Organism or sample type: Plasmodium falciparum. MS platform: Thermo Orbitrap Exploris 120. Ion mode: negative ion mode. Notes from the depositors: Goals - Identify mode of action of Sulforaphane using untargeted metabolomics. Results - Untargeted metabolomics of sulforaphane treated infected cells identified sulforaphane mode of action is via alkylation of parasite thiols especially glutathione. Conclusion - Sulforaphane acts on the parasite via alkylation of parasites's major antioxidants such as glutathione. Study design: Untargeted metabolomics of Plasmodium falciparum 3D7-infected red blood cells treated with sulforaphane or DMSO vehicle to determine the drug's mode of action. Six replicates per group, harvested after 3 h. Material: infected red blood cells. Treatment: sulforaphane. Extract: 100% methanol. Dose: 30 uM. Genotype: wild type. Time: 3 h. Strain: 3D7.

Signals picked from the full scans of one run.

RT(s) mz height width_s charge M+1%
1118 985.750 7.6e4 45 - -
1119 847.655 1.8e5 95 1 58
1122 850.610 1.2e5 67 - -
1123 1011.763 1.0e5 48 1 63
1126 732.521 7.2e4 12 - -
1132 288.156 8.1e4 69 - -
1133 123.902 5.3e5 11 - -
1133 1013.779 1.3e5 67 - -
1136 1014.782 8.0e4 59 1 38
1136 724.487 6.9e4 17 - -
1143 777.454 2.1e5 12 1 44
1143 253.086 1.5e5 6 - -
1144 100.946 5.7e5 13 - -
1144 725.996 7.5e4 41 - -
1152 132.992 6.9e4 63 - -
1152 93.020 6.7e4 18 - -
1156 448.230 1.3e5 83 - -
1162 93.020 7.2e4 6 - -
1167 738.502 9.9e4 80 - -
1179 89.024 6.6e5 24 - -
1184 123.902 4.0e5 74 - -
1190 93.020 6.6e4 7 - -
1193 114.936 5.4e5 5 - -
1197 114.936 5.9e5 4 - -
1205 89.024 7.0e5 38 - -
1205 114.936 5.4e5 16 - -
1217 114.936 5.0e5 4 - -
1220 451.350 6.5e4 34 - -
1241 93.020 6.6e4 10 - -
1248 93.020 8.1e4 4 - -
